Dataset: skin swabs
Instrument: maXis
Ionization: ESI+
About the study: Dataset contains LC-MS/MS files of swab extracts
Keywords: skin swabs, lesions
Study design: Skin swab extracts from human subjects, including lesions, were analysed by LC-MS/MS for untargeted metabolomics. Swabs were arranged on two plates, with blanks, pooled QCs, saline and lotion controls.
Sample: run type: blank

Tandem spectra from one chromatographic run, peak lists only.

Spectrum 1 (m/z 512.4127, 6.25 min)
512.4139,1000; 510.3073,74
497.7116,71; 496.3963,214
495.3929,584; 493.4106,97
493.3513,99; 492.3566,68
492.2644,65; 474.3984,83
451.2331,94; 394.7784,89
393.3191,67; 384.3277,93
375.2117,89; 366.2485,70
318.2675,67; 307.2139,101
298.1773,83; 261.1244,69
254.1374,70; 237.1831,83
229.2054,82; 228.2049,164
227.2012,687; 214.1105,64
209.1413,103; 191.1244,68
177.1136,125; 161.1193,77
147.1015,133; 143.1106,112
131.0860,71; 127.1457,133
103.0767,84; 87.0460,71

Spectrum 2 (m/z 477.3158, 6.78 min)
477.3188,1000; 475.8073,76
475.3060,162; 474.3623,16
466.3041,15; 457.3791,16
457.3344,15; 451.2693,15
439.3538,18; 400.3286,18
397.2528,15; 391.2085,18
377.1914,27; 376.3131,19
375.1869,15; 359.2929,40
343.0986,15; 342.2864,19
341.2811,16; 326.2823,19
326.2644,22; 325.2704,26
322.0912,15; 320.3028,16
231.1833,20; 221.1332,20
207.1761,15; 189.1562,16
186.0818,17; 177.1098,16
162.1346,22; 159.1012,21
133.0855,64; 122.0662,18
115.0770,17; 84.0875,20

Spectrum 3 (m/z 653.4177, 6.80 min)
653.4237,1000; 651.4952,23
650.4401,73; 649.9294,20
564.3489,19; 447.2567,19
391.1904,23; 351.1849,27
325.2723,45; 325.1819,19
323.1721,21; 309.2123,19
303.1855,22; 263.1912,34
259.2296,41; 257.2192,21
249.1698,29; 247.2001,22
243.1716,20; 227.1978,57
215.2055,52; 207.1460,19
199.0953,19; 179.1036,19
171.1732,64; 133.0811,37
131.1041,19; 89.0588,20

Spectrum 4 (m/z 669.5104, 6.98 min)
669.5145,650; 667.4391,661
514.3727,78; 447.3727,66
394.3332,68; 383.2654,144
375.3091,142; 365.2516,97
335.2774,99; 331.2849,115
325.2195,105; 321.2323,67
288.2635,134; 287.2580,480
281.1940,78; 274.2441,117
273.2409,542; 259.2245,154
249.1677,106; 235.1503,100
230.2204,239; 229.2160,1000
215.2004,217; 205.1425,203
191.1292,194; 189.1518,83
186.1976,84; 185.1912,377
177.1090,73; 161.1229,66
147.0999,222; 145.1206,94
131.1062,282; 125.1350,71
103.0761,215; 89.0596,107

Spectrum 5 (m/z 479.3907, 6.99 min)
479.3915,1000; 477.3161,148
465.3868,240; 443.2183,122
441.2092,167; 436.2305,131
400.1942,188; 398.1792,136
385.1454,193; 339.0853,124
301.2789,139; 295.2099,139
289.0750,129; 277.1093,136
257.2306,207; 253.0463,148
244.2410,143; 243.2299,623
237.1657,180; 237.0873,368
229.2220,188; 229.1974,124
227.1972,201; 219.0724,177
209.9885,125; 201.1621,128
185.1888,851; 183.0753,146
177.1114,125; 175.1214,174
161.1212,256; 135.9292,219
133.0854,187; 127.1583,145
115.0772,143; 103.0799,146

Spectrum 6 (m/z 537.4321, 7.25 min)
537.4366,847; 535.3533,124
535.3177,222; 534.0143,116
498.3564,242; 497.3601,889
481.3105,145; 459.3765,166
458.3817,371; 457.3693,760
440.3576,113; 439.3520,135
327.2043,377; 301.2725,204
295.2091,117; 288.2655,167
287.2557,292; 261.2155,138
249.1788,219; 244.2377,116
243.2316,810; 237.1688,170
230.2202,191; 229.2155,371
219.1572,177; 215.2024,156
205.1474,117; 203.1776,196
195.1360,142; 185.1912,1000
161.1202,282; 133.0863,255
117.0916,248; 103.0773,374
89.0611,133; 87.0803,160

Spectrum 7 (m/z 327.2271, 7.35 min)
325.2673,1000; 325.2117,316
307.2603,173; 303.2722,421
263.1493,354; 259.2517,527
249.1286,579; 236.9685,421
231.2467,391

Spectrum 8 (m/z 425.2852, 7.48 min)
425.2876,1000; 423.3314,34
409.3469,34; 401.2406,19
396.3277,28; 389.2792,26
388.2259,31; 351.2461,29
347.3168,19; 335.2306,34
310.9960,27; 284.2645,21
283.2603,51; 283.1729,21
261.2153,26; 259.9958,23
257.2267,16; 250.1834,38
243.2062,28; 239.2480,34
239.1838,24; 237.1634,40
235.0742,41; 215.1795,40
213.1314,24; 209.0098,41
175.0772,38; 165.1610,27
165.1204,45; 121.1027,21
119.0858,29; 110.1039,26
109.1035,30; 107.0868,41
87.0820,29

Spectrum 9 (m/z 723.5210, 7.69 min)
723.5286,226; 721.9728,18
721.5406,120; 720.5307,291
719.5367,80; 621.9938,14
533.3224,18; 503.3963,14
485.3321,21; 458.3349,19
442.3575,18; 441.3611,14
397.3308,31; 354.3044,15
335.2893,17; 311.2864,21
310.2830,143; 309.3565,15
309.2799,1000; 292.2631,13
265.2552,30; 265.1630,19
231.0844,15; 229.2144,20
221.1400,22; 213.2066,16
193.0508,12; 190.1048,14
177.1136,35; 161.1216,16
138.1414,13; 133.0896,16
129.0923,14; 117.0882,16
111.1087,14; 77.0396,14

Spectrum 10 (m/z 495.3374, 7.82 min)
495.3396,1000; 469.3484,17
446.0459,16; 438.3192,25
411.3340,21; 356.2412,16
342.9940,16; 308.7251,19
297.2437,22; 294.7497,18
255.2514,18; 255.1688,16
235.0613,16; 229.2286,18
219.1545,21; 201.1555,20
193.1456,19; 191.1276,31
187.1979,24; 186.1838,19
185.1981,51; 179.1111,25
161.1172,34; 147.1106,26
133.0850,18; 131.1056,18
130.1299,23; 103.0724,17
101.0946,19; 80.9532,16

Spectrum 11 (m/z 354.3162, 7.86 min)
354.3188,1000; 352.2855,53
349.3095,57; 338.3126,57
336.3116,151; 333.3168,78
332.3076,378; 331.7603,26
331.3020,793; 314.8973,65
314.2969,184; 313.3403,36
313.2980,264; 311.2723,78
295.9904,24; 295.2819,151
293.0832,46; 291.3125,74
256.1003,73; 254.9089,68
210.8752,99; 189.9495,59
175.1379,40; 168.1184,59
157.1280,87; 155.1801,100
151.1474,62; 149.0785,78
135.0789,80; 131.0861,115
113.0660,142; 99.0608,288
97.0440,85; 87.0253,76

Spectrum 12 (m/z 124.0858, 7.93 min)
124.0863,1000; 115.9720,53

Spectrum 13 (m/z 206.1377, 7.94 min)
189.1265,275; 188.1339,324
171.1153,369; 170.1174,1000
166.0938,257; 131.0668,441
103.0727,234; 102.0592,410

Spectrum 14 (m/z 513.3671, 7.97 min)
513.3685,1000; 511.3789,315
489.2986,520; 487.3677,295
475.2833,319; 472.2259,346
448.2629,248; 433.9653,366
430.7404,295; 359.7607,272
311.2891,315; 286.7133,433
277.0689,248; 273.2321,252
271.1988,477; 259.1502,315
257.1889,876; 254.2506,269
250.1798,443; 235.1731,329
229.2203,674; 228.1741,356
225.9758,272; 203.1661,255
185.1919,258; 179.1293,299
175.1336,305; 171.1743,245
147.1017,299; 143.1126,335
131.1091,352; 129.1261,265
117.0939,762; 103.0741,325
89.0555,269; 87.0795,282

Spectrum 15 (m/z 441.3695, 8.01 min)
441.3660,1000; 424.3570,96
423.3610,254; 423.3146,151
375.9195,151; 371.2882,106
366.2654,94; 355.2990,94
327.1280,97; 325.1217,96
279.8097,99; 258.2369,243
243.2331,93; 236.8586,116
235.2061,243; 227.1310,128
221.1518,124; 219.1747,130
218.1955,175; 206.1611,115
203.1818,200; 201.1704,134
199.1375,130; 191.1752,96
189.0923,110; 179.1511,158
177.1630,136; 155.1103,119
147.1166,151; 129.1238,155
123.1351,152; 123.1233,155
122.1064,137; 119.0813,140
113.0935,137; 109.0972,110

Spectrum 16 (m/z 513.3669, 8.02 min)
510.4073,526; 510.3518,357
510.3157,293; 476.2809,357
472.2405,273; 471.8905,486
454.4162,305; 447.3575,325
446.2732,325; 429.3197,305
401.2615,382; 397.2973,365
387.2439,301; 331.2957,349
318.7919,341; 312.7484,390
311.2097,426; 310.2799,277
291.2378,289; 259.1661,281
235.1829,301; 230.2096,390
230.1732,402; 229.2103,273
227.2074,354; 217.9634,305
215.1318,377; 213.1704,293
208.8836,297; 206.9355,305
205.1414,747; 183.1324,446
171.0858,301; 129.1269,337
127.1490,269; 103.0761,1000

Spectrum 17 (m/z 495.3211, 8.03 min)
495.3193,1000; 460.3331,430
457.3629,374; 453.2825,342
452.7354,279; 452.1542,247
445.9208,323; 444.7431,304
435.4757,114; 420.2734,374
411.2578,557; 369.7255,241
347.3269,291; 311.3112,468
298.3476,228; 277.2493,437
267.1743,291; 240.2701,361
239.9963,468; 191.1271,608
156.1031,506; 147.1018,361

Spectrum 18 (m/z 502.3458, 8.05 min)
502.3482,1000; 500.3622,39
457.3883,40; 428.7857,31
391.3299,34; 361.2445,25
353.3564,26; 352.3528,41
351.2244,25; 339.2480,41
319.2220,44; 267.2038,24
263.1942,40; 262.1437,37
255.2518,24; 243.2388,40
243.2074,33; 230.2147,36
227.1307,25; 219.1640,67
200.0958,56; 193.8736,28
191.1286,56; 189.1615,33
185.1901,46; 171.1531,37
165.1501,32; 161.1142,28
151.0347,37; 147.1016,46
144.1099,42; 143.1044,36
133.0859,35; 90.0606,52
89.0575,91; 81.0319,29

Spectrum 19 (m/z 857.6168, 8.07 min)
857.6050,255; 855.5817,120
854.5353,209; 853.6117,93
853.5668,110; 843.1573,102
833.5665,118; 767.4694,147
736.4849,89; 701.9416,107
697.4385,93; 685.4851,150
684.9474,106; 672.4396,97
580.3755,90; 537.4084,128
508.3434,136; 474.3467,93
444.4336,93; 423.2247,106
399.0677,97; 311.2968,1000
309.2720,136; 301.2733,96
289.1318,95; 273.2479,92
261.1270,103; 247.0459,122
241.1966,139; 227.1989,102
219.1410,93; 215.2107,135
205.1508,100; 177.1588,113
177.1078,113; 145.1229,97

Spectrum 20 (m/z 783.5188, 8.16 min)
783.5205,1000; 781.5353,21
779.9949,19; 779.5520,17
727.6868,12; 700.4621,13
699.9727,17; 699.4731,16
663.4744,13; 633.3183,14
631.4270,17; 629.3686,12
575.4298,13; 535.8510,14
509.2707,18; 501.2699,14
486.3357,13; 485.3539,13
476.2544,15; 471.3301,14
468.4012,14; 435.3119,14
417.7993,17; 385.3148,13
324.2320,18; 311.2869,16
277.2590,17; 273.3133,19
273.2306,17; 259.2337,17
241.1823,23; 215.2002,25
201.1395,16; 176.1284,12
147.1043,18; 87.0500,22

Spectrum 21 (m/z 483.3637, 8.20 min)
483.3649,1000; 481.3354,58
480.8316,42; 480.3459,47
465.3282,41; 444.3854,147
443.3917,199; 426.3821,76
425.3759,201; 408.3571,98
407.3658,210; 400.2378,33
325.2823,49; 315.2744,43
299.2673,56; 298.2705,41
298.2568,44; 273.2163,39
269.2332,55; 237.1742,36
233.1857,53; 232.2106,43
221.1810,47; 203.1806,136
201.1669,44; 197.1501,37
191.1724,50; 189.1660,67
188.1487,44; 175.1451,33
173.1256,47; 165.1304,41
149.1362,39; 148.1174,47
119.0910,43; 101.0968,40

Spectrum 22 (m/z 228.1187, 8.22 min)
228.1182,1000; 92.0517,144

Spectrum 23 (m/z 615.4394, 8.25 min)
615.4404,1000; 613.4307,83
612.9221,105; 612.4684,63
585.4252,48; 435.3077,51
432.9526,47; 432.0063,46
429.1044,47; 426.3205,47
425.3283,61; 419.2237,46
375.1113,46; 373.1021,84
372.0966,114; 371.0970,65
357.0708,57; 355.0806,141
330.2374,48; 276.1732,56
268.9898,48; 255.0191,60
244.2349,59; 243.2248,83
240.2299,66; 228.1163,63
227.1305,52; 225.0677,63
219.1492,50; 197.0777,65
185.1881,119; 161.1169,73
151.0480,48; 115.0787,52
101.0579,51; 87.0416,63

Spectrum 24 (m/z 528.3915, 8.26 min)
528.3931,1000; 525.6151,55
525.3994,103; 525.3463,65
485.3596,53; 481.2635,75
476.3083,66; 459.2967,79
445.2854,56; 431.2644,53
403.2343,104; 390.3254,51
340.2794,67; 324.8137,103
317.2517,71; 311.2922,100
275.2382,74; 256.1286,140
245.2344,84; 243.2328,118
243.1508,108; 240.2274,84
229.2124,217; 219.1657,105
214.8523,88; 203.1846,90
177.1076,112; 176.0799,67
125.1349,61

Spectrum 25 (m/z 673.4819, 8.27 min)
673.4850,1000; 671.4929,115
670.4567,95; 663.5149,38
616.5436,36; 604.3817,42
579.3600,36; 533.3892,40
463.3134,49; 455.3473,44
452.7803,48; 427.3255,55
417.2451,104; 389.1313,38
375.1979,63; 361.2521,51
355.1897,44; 347.2143,55
345.2967,47; 330.2440,68
323.7122,72; 303.0975,65
295.0618,53; 291.2132,39
287.2557,44; 263.1518,52
255.2525,36; 249.1768,46
235.1572,66; 217.2010,46
157.1243,61; 141.1662,38
123.0795,44; 110.0345,68
87.0843,51

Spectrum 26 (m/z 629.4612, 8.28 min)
629.4589,1000; 627.9442,32
627.4271,125; 627.1839,24
626.9258,208; 626.5005,40
626.4283,256; 543.1114,30
472.3958,35; 465.8311,36
446.1255,28; 428.3434,34
424.3277,42; 423.2914,39
384.9950,27; 374.2268,24
373.2218,93; 373.1738,37
373.1028,60; 372.0944,46
371.0996,70; 367.3927,24
356.0698,30; 355.0710,46
351.2300,24; 313.2785,29
299.0600,55; 286.0154,30
284.8149,25; 253.0816,27
229.1015,23; 228.1473,26
223.0670,72; 219.1753,32
147.1010,37; 133.0909,34

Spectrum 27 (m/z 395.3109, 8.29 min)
393.2689,480; 379.3353,567
351.8367,1000; 198.8647,346
198.0067,465; 157.0552,866

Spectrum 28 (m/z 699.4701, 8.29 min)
699.4774,1000; 697.9576,61
697.7579,79; 697.5250,61
697.4813,115; 697.0056,34
696.5729,71; 696.5179,35
696.4818,53; 690.4680,44
682.7562,46; 668.3299,51
647.4606,36; 624.2241,46
612.4142,46; 560.3560,38
379.0121,36; 372.1276,41
331.7271,51; 303.2413,49
255.1617,46; 245.1574,48
243.2395,62; 240.2402,55
229.1751,39; 228.2098,38
228.1429,34; 215.0902,43
213.1832,52; 145.1298,68
101.0592,112

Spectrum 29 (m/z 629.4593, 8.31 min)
629.4574,1000; 627.4373,98
626.9315,192; 626.4764,44
626.4335,124; 610.3779,44
605.3123,30; 604.4119,41
558.3251,29; 528.3824,29
490.2857,39; 488.8014,32
487.3624,34; 479.3573,31
446.1136,29; 445.3249,32
422.3213,30; 375.2323,31
374.2186,36; 373.2216,74
373.1028,29; 371.1002,37
356.0813,35; 285.1385,30
285.0150,44; 283.2572,29
265.2482,35; 241.1906,30
231.9394,35; 229.1271,33
225.0374,38; 219.1510,31
199.0839,27; 133.0851,34
129.1254,28; 101.0716,31

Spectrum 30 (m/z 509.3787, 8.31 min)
509.3838,1000; 507.3279,87
507.0154,30; 504.4501,23
501.7870,11; 489.3974,18
462.4431,9; 459.2883,56
416.9549,8; 360.7380,32
353.1539,20; 309.1911,24
267.1952,22; 253.2547,22
229.2160,43; 227.1269,29
225.1427,22; 223.1740,5
223.1442,11; 215.8898,17
198.9061,34; 188.1503,44
147.0991,42; 103.0739,81
101.0994,46; 90.0615,33
89.0744,20
